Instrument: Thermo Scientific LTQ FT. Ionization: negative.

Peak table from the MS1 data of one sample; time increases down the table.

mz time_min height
579.045 6.86 1.1e4
806.991 6.86 8.4e3
783.204 6.86 6.3e3
787.047 6.86 3.2e3
475.131 6.88 1.6e4
539.050 6.88 1.4e4
805.417 6.88 1.3e4
365.036 6.88 5.7e3
809.029 6.88 4.6e3
537.014 6.88 3.5e3
460.974 6.88 3.1e3
405.048 6.88 3.0e3
621.016 6.88 2.1e3
791.017 6.91 5.1e3
726.992 6.91 4.5e3
445.001 6.91 4.0e3
520.977 6.91 2.6e3
594.976 6.91 2.5e3
179.056 6.94 1.7e4
561.033 6.94 1.2e4
427.011 6.94 1.0e4
653.026 6.94 7.4e3
284.039 6.94 3.5e3
711.027 6.94 3.0e3
300.013 6.94 2.6e3
460.959 6.94 1.9e3
497.010 6.96 1.3e4
268.039 6.96 4.1e3
481.045 6.96 3.8e3
614.965 6.96 2.5e3
637.050 6.99 5.3e3
161.046 6.99 5.1e3
308.063 6.99 3.6e3
380.157 6.99 2.8e3
534.975 7.02 9.9e3
348.027 7.02 7.0e3
748.985 7.02 4.7e3
362.989 7.02 4.3e3
310.969 7.02 3.1e3
504.031 7.02 2.2e3
593.984 7.02 2.0e3
387.115 7.05 5.4e3
565.049 7.05 5.3e3
689.140 7.05 5.0e3
580.077 7.05 4.7e3
476.134 7.05 2.2e3
519.001 7.08 1.9e4
313.078 7.08 9.7e3
733.010 7.08 6.0e3
538.047 7.08 4.5e3
669.002 7.08 3.4e3
560.029 7.08 3.0e3
618.035 7.08 2.2e3
366.068 7.08 2.2e3
598.990 7.08 2.1e3
586.348 7.08 2.0e3
346.019 7.11 3.0e3
388.050 7.11 2.9e3
400.953 7.11 2.8e3
391.033 7.14 1.4e4
384.979 7.14 5.4e3
653.009 7.14 3.1e3
540.984 7.14 2.9e3
694.052 7.14 2.3e3
227.066 7.14 2.0e3
690.981 7.17 5.4e3
620.071 7.17 2.2e3
605.043 7.17 2.2e3
369.005 7.20 4.3e3
330.045 7.20 3.9e3
390.037 7.20 3.1e3
647.110 7.23 2.6e3
503.027 7.27 1.1e4
528.167 7.27 2.7e3
520.005 7.30 3.1e3
675.007 7.33 7.8e3
636.046 7.33 2.3e3
659.032 7.37 3.4e3
392.937 7.37 1.8e3
374.966 7.40 4.5e3
390.940 7.44 2.8e3
610.996 7.48 5.4e3
919.391 7.48 2.0e3
482.977 7.51 3.6e3
788.978 7.51 2.9e3
476.969 7.55 9.9e3
306.990 7.55 3.4e3
467.004 7.55 2.9e3
386.995 7.55 2.8e3
631.135 7.55 2.4e3
498.951 7.55 2.3e3
558.974 7.55 2.0e3
643.174 7.59 3.3e3
618.004 7.59 2.8e3
777.195 7.63 3.7e3
457.050 7.66 3.0e3
766.995 7.70 4.2e3
323.029 7.70 4.1e3
446.025 7.70 3.6e3
326.974 7.70 3.5e3
321.083 7.70 2.3e3
648.952 7.70 1.8e3
617.001 7.73 1.4e4
610.979 7.73 7.8e3
632.976 7.73 7.6e3
454.977 7.73 3.6e3
376.963 7.73 2.8e3
504.106 7.73 2.7e3
654.957 7.73 2.6e3
462.971 7.73 2.6e3
579.043 7.77 1.8e4
304.983 7.77 5.9e3
455.105 7.77 5.3e3
319.947 7.77 4.1e3
290.994 7.77 2.6e3
320.955 7.77 2.4e3
216.976 7.77 2.1e3
616.983 7.77 1.9e3
595.003 7.81 8.3e3
482.124 7.81 3.2e3
326.965 7.81 3.0e3
638.983 7.81 2.9e3
618.976 7.81 2.0e3
453.969 7.84 3.8e3
596.023 7.84 3.7e3
735.047 7.84 2.8e3
773.004 7.84 2.8e3
475.951 7.84 2.2e3
782.963 7.84 1.8e3
601.026 7.88 9.1e3
751.022 7.88 4.9e3
903.417 7.88 3.1e3
632.957 7.88 2.2e3
423.027 7.88 2.1e3
311.000 7.91 5.1e3
350.988 7.91 3.6e3
1119.350 7.91 3.0e3
609.972 7.91 2.7e3
201.002 7.91 2.7e3
1135.321 7.91 1.8e3
1233.708 7.95 1.9e3
328.958 7.99 2.7e3
405.048 7.99 2.4e3
348.956 7.99 2.1e3
484.962 7.99 2.1e3
475.011 8.02 3.9e3
763.205 8.02 3.0e3
303.033 8.06 8.7e3
319.007 8.06 5.6e3
977.361 8.06 3.2e3
459.037 8.06 3.1e3
230.991 8.06 2.0e3
761.428 8.06 1.9e3
651.065 8.10 7.3e3
667.042 8.10 7.0e3
327.093 8.10 6.8e3
147.030 8.10 4.1e3
453.020 8.10 3.1e3
366.999 8.10 3.0e3
317.049 8.10 2.6e3
380.156 8.10 2.5e3
295.067 8.10 2.2e3
496.140 8.10 2.1e3
215.017 8.10 1.8e3
517.043 8.13 1.6e4
533.017 8.13 1.5e4
689.022 8.13 5.0e3
548.991 8.13 3.5e3
193.035 8.13 3.4e3
673.047 8.13 3.3e3
667.023 8.13 2.9e3
739.217 8.13 2.5e3
368.996 8.13 2.5e3
531.059 8.13 2.4e3
400.979 8.13 2.3e3
704.998 8.13 2.2e3
526.998 8.13 2.1e3
339.057 8.16 1.4e4
629.184 8.16 1.3e4
511.026 8.16 1.1e4
739.061 8.16 6.7e3
723.087 8.16 5.7e3
605.195 8.16 5.5e3
391.029 8.16 4.3e3
377.004 8.16 3.0e3
745.069 8.16 2.9e3
683.000 8.16 2.8e3
525.042 8.16 2.6e3
755.030 8.16 2.4e3
363.015 8.16 1.8e3
605.040 8.19 1.5e4
583.045 8.19 9.2e3
583.060 8.19 5.7e3
383.021 8.19 5.3e3
761.044 8.19 3.5e3
575.049 8.19 3.3e3
833.063 8.19 3.0e3
621.015 8.19 2.9e3
459.016 8.19 2.6e3
391.969 8.19 2.5e3
